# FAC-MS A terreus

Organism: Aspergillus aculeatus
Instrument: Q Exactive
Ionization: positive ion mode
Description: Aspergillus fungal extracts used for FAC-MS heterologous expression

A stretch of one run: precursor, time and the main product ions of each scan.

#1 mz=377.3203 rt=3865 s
• 69.071=100
• 83.086=33
• 251.180=24
• 377.320=23
• 252.188=18
• 81.071=16
• 253.195=16
• 183.117=12
• 57.071=12
• 157.101=11
• 293.226=9
• 211.148=9
• 199.148=8
• 109.102=8
• 225.164=6
• 125.133=6
• 95.086=6
• 197.133=6
• 213.164=5
• 67.055=5
• 121.101=5
• 123.117=5
• 307.242=4
• 185.133=4
• 159.117=4
• 107.086=4
• 209.132=4
• 237.164=3
• 70.074=3
• 171.117=3
• 155.085=3
• 297.259=2
• 223.148=2
• 143.086=2
• 195.117=2
• 145.101=2

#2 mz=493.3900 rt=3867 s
• 109.102=100
• 67.055=55
• 95.086=32
• 81.071=23
• 155.107=17
• 83.086=17
• 69.071=15
• 97.102=14
• 121.102=14
• 135.117=13
• 107.086=9
• 173.118=7
• 119.086=7
• 110.105=7
• 93.071=7
• 123.117=7
• 137.096=7
• 493.392=6
• 149.133=6
• 217.105=6
• 111.081=5
• 55.055=5
• 452.322=5
• 79.055=4
• 265.253=4
• 148.992=3
• 85.065=2
• 111.117=2
• 451.319=2
• 57.071=2
• 202.797=2
• 91.055=2

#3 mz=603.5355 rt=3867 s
• 95.086=100
• 81.071=86
• 83.086=69
• 69.071=65
• 67.055=56
• 97.102=55
• 121.102=55
• 109.102=55
• 135.117=51
• 93.070=27
• 149.133=22
• 107.086=19
• 111.117=19
• 123.117=17
• 265.253=15
• 79.055=15
• 247.242=12
• 71.086=9
• 163.148=8
• 603.536=8
• 57.071=7
• 151.148=7
• 137.133=7
• 111.081=6
• 96.090=6
• 85.102=6
• 97.065=6
• 99.081=5
• 139.112=5
• 165.164=5
• 85.066=5
• 82.074=4
• 136.120=4
• 122.105=4
• 71.050=4
• 177.164=4

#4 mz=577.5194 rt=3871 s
• 95.086=100
• 81.071=74
• 83.086=60
• 109.102=57
• 69.071=45
• 67.055=43
• 97.102=40
• 71.086=39
• 121.102=33
• 57.071=31
• 85.102=29
• 135.117=28
• 123.117=18
• 577.519=15
• 93.070=12
• 149.133=12
• 111.117=11
• 265.253=9
• 55.055=9
• 107.086=9
• 79.055=9
• 137.133=8
• 163.148=6
• 247.243=6
• 151.148=5
• 96.089=5
• 239.238=4
• 165.164=4
• 82.074=4
• 110.105=4
• 299.110=4
• 111.081=4
• 85.065=3
• 139.112=3
• 113.097=2
• 97.065=2

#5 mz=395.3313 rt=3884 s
• 69.071=100
• 83.086=35
• 251.180=16
• 57.071=14
• 211.148=13
• 377.320=13
• 253.196=11
• 109.102=11
• 95.086=10
• 81.071=10
• 213.164=10
• 395.332=10
• 199.148=10
• 125.133=8
• 269.190=8
• 293.227=8
• 157.101=7
• 67.055=6
• 133.102=6
• 252.183=6
• 70.074=6
• 307.243=6
• 237.165=6
• 55.055=5
• 145.101=5
• 311.237=5
• 209.133=5
• 197.133=5
• 159.117=5
• 196.059=5
• 185.133=5
• 123.117=5
• 107.086=4
• 229.159=4
• 147.117=4
• 223.148=4

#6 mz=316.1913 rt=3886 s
• 173.133=100
• 201.128=83
• 119.086=59
• 131.086=19
• 173.097=17
• 174.136=13
• 202.131=12
• 145.101=7
• 116.071=5
• 120.089=5
• 172.088=4
• 183.117=4
• 159.081=2
• 70.066=2

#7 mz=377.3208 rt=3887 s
• 69.071=100
• 83.086=34
• 251.180=25
• 377.321=24
• 252.188=18
• 81.071=18
• 253.195=17
• 57.071=11
• 183.117=11
• 157.102=11
• 293.227=9
• 109.102=8
• 199.149=8
• 125.133=8
• 211.148=8
• 95.086=7
• 67.055=6
• 225.164=6
• 197.133=5
• 159.117=5
• 185.133=5
• 121.102=4
• 107.086=4
• 123.117=4
• 213.164=4
• 171.117=4
• 70.074=4
• 223.149=3
• 307.242=3
• 155.086=3
• 237.164=3
• 55.055=3
• 143.086=3
• 209.133=3
• 195.117=3
• 93.070=3

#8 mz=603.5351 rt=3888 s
• 95.086=100
• 81.071=84
• 83.086=65
• 69.071=65
• 67.055=56
• 121.102=54
• 97.102=53
• 135.117=52
• 109.102=52
• 149.133=26
• 93.070=25
• 107.086=20
• 111.117=19
• 265.253=19
• 123.117=17
• 79.055=16
• 247.242=12
• 603.535=10
• 57.071=9
• 163.148=9
• 71.086=9
• 137.133=8
• 151.148=6
• 111.081=6
• 139.112=5
• 85.102=5
• 177.164=5
• 153.128=5
• 165.164=5
• 85.065=5
• 55.055=5
• 125.096=4
• 96.090=4
• 97.065=4
• 136.120=3
• 99.081=3

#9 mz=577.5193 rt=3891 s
• 95.086=100
• 81.071=78
• 109.102=61
• 83.086=59
• 69.071=48
• 67.055=47
• 71.086=41
• 97.102=40
• 57.071=35
• 85.102=28
• 121.102=28
• 135.117=27
• 123.117=23
• 93.070=14
• 577.520=13
• 149.133=13
• 111.117=12
• 265.253=10
• 55.055=9
• 79.055=9
• 107.086=9
• 137.133=9
• 247.242=6
• 239.237=6
• 165.164=5
• 151.148=5
• 96.089=5
• 163.148=5
• 85.065=5
• 111.081=4
• 299.110=4
• 82.074=3
• 99.081=3
• 221.227=3
• 125.096=3
• 139.112=3

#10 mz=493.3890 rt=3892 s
• 109.102=100
• 67.055=51
• 95.086=36
• 81.071=26
• 69.071=21
• 121.101=19
• 155.107=18
• 83.086=17
• 135.117=15
• 97.102=13
• 93.071=9
• 149.133=9
• 107.086=8
• 493.389=6
• 173.118=5
• 148.992=5
• 68.058=5
• 137.096=4
• 292.024=4
• 110.105=4
• 57.071=4
• 265.253=3
• 202.800=3
• 119.086=3
• 114.071=3
• 123.117=3
• 421.651=3
• 71.086=3
• 160.990=3
• 55.055=3
• 73.006=3
• 91.055=3
• 456.301=3
• 217.105=3
• 222.791=3
• 96.089=2

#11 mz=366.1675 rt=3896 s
• 166.048=100
• 366.167=65
• 173.133=11
• 223.109=4
• 81.071=4
• 73.006=3
• 167.051=3
• 201.128=3
• 202.797=3
• 114.072=3
• 261.713=2
• 145.101=2
• 148.995=2
• 119.086=2
• 331.244=2
• 134.848=2

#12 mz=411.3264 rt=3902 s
• 69.071=100
• 83.086=35
• 411.328=29
• 95.086=28
• 81.071=24
• 107.086=23
• 191.107=22
• 109.102=18
• 287.201=17
• 173.097=15
• 57.071=15
• 393.316=13
• 145.101=13
• 123.117=12
• 121.102=11
• 269.190=10
• 67.055=7
• 133.102=6
• 199.148=6
• 175.112=6
• 147.117=6
• 292.023=5
• 213.164=5
• 70.074=5
• 173.133=5
• 148.991=5
• 149.133=5
• 177.164=5
• 125.133=5
• 97.102=5
• 135.081=5
• 202.798=4
• 71.050=4
• 105.070=4
• 159.117=4
• 93.071=4

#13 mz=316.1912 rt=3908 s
• 173.133=100
• 201.128=86
• 119.086=61
• 131.086=20
• 173.097=17
• 174.136=11
• 202.131=10
• 145.101=6
• 116.071=5
• 120.089=4
• 172.089=4
• 183.117=3
• 70.066=3
• 159.081=3

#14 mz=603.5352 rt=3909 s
• 95.086=100
• 81.071=79
• 83.086=70
• 69.071=65
• 121.101=62
• 97.102=55
• 109.102=51
• 135.117=50
• 67.055=49
• 93.070=23
• 107.086=23
• 111.117=22
• 149.133=19
• 265.252=19
• 55.055=18
• 123.117=18
• 79.055=12
• 247.242=11
• 71.086=11
• 57.071=10
• 603.535=9
• 163.148=8
• 151.149=7
• 137.133=6
• 111.081=6
• 97.065=5
• 85.102=5
• 139.112=5
• 96.089=5
• 82.074=4
• 165.164=4
• 85.065=4
• 202.795=3
• 191.180=3
• 456.280=3
• 161.133=3

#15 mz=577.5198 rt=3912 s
• 95.086=100
• 81.071=74
• 83.086=60
• 109.102=56
• 69.071=47
• 71.086=41
• 67.055=40
• 97.102=39
• 57.071=35
• 121.102=31
• 85.102=29
• 135.117=24
• 123.117=20
• 111.117=15
• 55.055=14
• 149.133=13
• 93.071=13
• 577.519=12
• 107.086=10
• 265.253=10
• 137.133=9
• 79.055=9
• 247.243=7
• 151.148=6
• 239.237=5
• 163.149=4
• 96.090=4
• 165.164=4
• 202.795=2
• 99.081=2
• 153.128=2
• 148.993=2
• 53.003=2

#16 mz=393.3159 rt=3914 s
• 268.183=100
• 393.316=95
• 69.071=26
• 269.187=17
• 267.175=12
• 83.086=9
• 109.102=5
• 199.112=5
• 211.149=5
• 215.144=4
• 57.071=3
• 241.159=3
• 149.023=3
• 249.164=3
• 251.180=3
• 95.086=3
• 375.304=3
• 253.159=3
• 335.274=3
• 173.096=2
• 227.144=2
• 123.117=2
• 121.102=2
• 125.133=2
• 81.071=2

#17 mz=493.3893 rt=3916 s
• 109.102=100
• 67.055=51
• 95.086=27
• 81.071=24
• 83.086=18
• 69.071=16
• 155.107=16
• 97.102=15
• 121.102=11
• 119.086=10
• 93.070=10
• 135.117=9
• 493.387=9
• 173.117=9
• 107.086=7
• 137.096=7
• 123.117=5
• 79.055=5
• 217.105=5
• 57.071=5
• 111.081=5
• 55.055=3
• 451.318=3
• 456.290=3
• 91.055=3
• 265.253=2
• 149.133=2
• 292.031=2
• 163.148=2
• 111.117=2

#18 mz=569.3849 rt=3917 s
• 569.385=100
• 292.024=11
• 456.300=9
• 95.086=8
• 148.992=8
• 73.006=7
• 284.188=6
• 218.012=6
• 456.273=6
• 299.825=6
• 109.102=5
• 345.212=5
• 114.070=5
• 347.312=5
• 197.951=5
• 107.086=4
• 55.955=4

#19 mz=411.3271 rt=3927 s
• 69.071=100
• 83.086=44
• 81.071=38
• 95.086=33
• 411.327=32
• 191.107=30
• 107.086=24
• 119.086=18
• 57.071=17
• 269.190=15
• 393.316=14
• 135.117=13
• 121.102=8
• 71.086=8
• 175.112=8
• 133.102=7
• 251.180=7
• 292.023=7
• 148.991=7
• 109.102=7
• 125.133=7
• 67.055=7
• 131.086=7
• 105.070=7
• 149.133=6
• 93.071=6
• 173.096=6
• 161.133=6
• 159.117=6
• 267.175=5
• 97.102=5
• 71.050=5
• 202.797=5
• 371.331=5
• 73.005=5
• 327.079=5

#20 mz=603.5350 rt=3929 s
• 95.086=100
• 81.071=82
• 83.086=68
• 69.071=64
• 121.102=58
• 109.102=57
• 67.055=55
• 97.102=52
• 135.117=49
• 93.071=24
• 149.133=23
• 107.086=20
• 123.117=19
• 265.253=18
• 79.055=16
• 111.117=16
• 247.242=13
• 57.071=12
• 603.535=11
• 71.086=10
• 55.055=9
• 163.148=9
• 137.133=7
• 111.081=7
• 139.112=6
• 151.148=6
• 165.164=6
• 85.102=6
• 85.066=5
• 153.127=5
• 96.090=5
• 125.096=5
• 97.065=4
• 110.105=4
• 99.081=4
• 136.121=4

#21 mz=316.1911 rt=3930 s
• 173.133=100
• 201.128=81
• 119.086=58
• 131.086=19
• 173.097=17
• 174.136=12
• 202.131=11
• 145.101=6
• 172.089=4
• 116.071=4
• 120.089=4
• 183.117=3
• 159.081=2
• 70.066=2

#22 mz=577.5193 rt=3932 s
• 95.086=100
• 81.071=79
• 109.102=59
• 83.086=59
• 97.102=46
• 71.086=46
• 69.071=46
• 67.055=45
• 57.071=41
• 121.102=32
• 123.117=27
• 135.117=27
• 85.102=22
• 149.133=14
• 577.519=13
• 55.055=13
• 111.117=12
• 93.071=10
• 265.253=9
• 137.133=9
• 79.055=8
• 107.086=8
• 151.148=8
• 247.242=7
• 239.238=7
• 292.030=5
• 456.303=3
• 165.164=3
• 111.081=3
• 202.797=3
• 163.149=2
• 300.114=2
• 85.066=2
• 73.007=2

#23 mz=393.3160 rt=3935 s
• 393.316=100
• 268.183=94
• 69.071=28
• 269.187=19
• 267.175=13
• 83.086=9
• 109.102=7
• 199.112=5
• 241.159=4
• 251.180=4
• 211.149=3
• 57.071=3
• 215.144=3
• 95.086=3
• 227.143=3
• 375.305=3
• 149.024=3
• 249.164=3
• 123.117=3
• 253.159=3
• 173.097=2
• 335.274=2
• 81.071=2
• 157.102=2
• 150.027=2
• 197.133=2
• 183.117=2
• 125.133=2
• 121.102=2

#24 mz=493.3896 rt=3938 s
• 109.102=100
• 67.055=54
• 95.086=33
• 81.071=22
• 83.086=18
• 155.107=17
• 69.071=16
• 97.102=14
• 121.102=14
• 135.117=12
• 493.389=9
• 173.117=9
• 93.071=9
• 149.133=7
• 79.055=6
• 217.105=6
• 110.105=6
• 111.081=6
• 57.071=5
• 55.055=5
• 119.086=5
• 123.117=5
• 265.253=5
• 107.086=5
• 111.117=5
• 292.028=4
• 137.096=4
• 71.086=3
• 85.065=2
• 247.242=2
• 456.291=2
• 125.097=2

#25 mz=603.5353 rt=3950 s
• 95.086=100
• 81.071=87
• 83.086=67
• 69.071=64
• 121.102=57
• 109.102=56
• 67.055=52
• 97.102=50
• 135.117=48
• 93.071=26
• 107.086=22
• 149.133=21
• 123.117=20
• 55.055=18
• 111.117=17
• 265.253=17
• 79.055=14
• 247.243=12
• 71.086=12
• 603.535=12
• 57.071=9
• 137.133=8
• 163.148=8
• 111.081=6
• 151.148=6
• 165.164=6
• 85.102=6
• 153.128=6
• 96.090=5
• 99.081=5
• 139.112=5
• 85.066=4
• 266.256=4
• 82.074=4
• 167.144=4
• 110.105=4

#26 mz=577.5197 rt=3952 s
• 95.086=100
• 81.071=74
• 83.086=59
• 109.102=53
• 67.055=48
• 69.071=47
• 97.102=40
• 57.071=40
• 71.086=39
• 121.101=30
• 135.117=26
• 85.102=26
• 123.117=21
• 93.070=12
• 149.133=11
• 111.117=11
• 55.055=10
• 107.086=10
• 577.518=10
• 79.055=9
• 265.253=9
• 137.133=7
• 247.242=7
• 163.148=5
• 96.089=5
• 151.148=4
• 139.112=4
• 239.237=3
• 85.065=3
• 110.105=3
• 165.164=3
• 125.096=3
• 299.111=3
• 99.081=3
• 125.133=3
• 82.074=3

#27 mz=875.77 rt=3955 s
• 577.519=100
• 95.086=95
• 81.071=76
• 83.086=62
• 109.102=62
• 69.071=48
• 67.055=44
• 265.253=44
• 121.101=43
• 97.102=42
• 603.535=39
• 135.117=37
• 123.117=27
• 71.086=21
• 149.133=20
• 247.242=19
• 111.117=18
• 93.070=18
• 137.133=13
• 85.102=12
• 239.237=12
• 79.055=10
• 107.086=9
• 313.273=9
• 163.148=8
• 339.289=8
• 165.164=8
• 151.148=8
• 111.081=6
• 153.127=6
• 456.288=6
• 177.164=5
• 99.081=3
• 245.227=3
• 125.133=3
• 179.179=2

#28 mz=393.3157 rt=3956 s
• 393.316=100
• 268.183=56
• 69.071=39
• 269.189=16
• 267.175=15
• 149.024=13
• 83.086=13
• 109.102=10
• 150.027=8
• 173.096=8
• 375.304=8
• 249.164=8
• 323.237=7
• 297.222=7
• 251.180=7
• 227.143=6
• 57.071=5
• 95.086=5
• 201.128=5
• 311.237=4
• 309.222=4
• 215.144=4
• 123.117=4
• 81.071=4
• 125.133=4
• 253.159=4
• 270.194=3
• 250.171=3
• 241.159=3
• 199.112=3
• 157.101=3
• 376.308=3
• 71.086=2
• 305.226=2
• 107.086=2
• 137.133=2

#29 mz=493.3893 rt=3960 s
• 109.102=100
• 67.055=51
• 95.086=30
• 81.071=26
• 83.086=18
• 155.107=18
• 69.071=16
• 121.102=13
• 97.102=12
• 135.117=12
• 493.389=11
• 119.086=8
• 173.118=7
• 107.086=7
• 110.105=7
• 93.071=7
• 149.133=6
• 111.117=5
• 247.243=5
• 111.081=5
• 55.055=5
• 265.253=5
• 217.105=4
• 137.096=4
• 451.320=4
• 71.050=3
• 79.055=2
• 71.086=2
• 91.055=2
• 452.323=2

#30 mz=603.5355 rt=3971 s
• 95.086=100
• 81.071=80
• 83.086=70
• 69.071=67
• 109.102=65
• 97.102=60
• 135.117=55
• 121.102=55
• 67.055=52
• 93.071=27
• 149.133=21
• 123.117=20
• 111.117=19
• 107.086=17
• 79.055=17
• 55.055=16
• 265.253=14
• 247.242=14
• 603.535=13
• 57.071=13
• 71.086=8
• 163.148=7
• 165.164=6
• 137.133=6
• 85.065=6
• 99.081=6
• 85.102=6
• 139.112=6
• 153.128=6
• 111.081=5
• 151.148=5
• 97.065=5
• 96.089=4
• 177.164=3
• 136.121=3
• 456.279=3
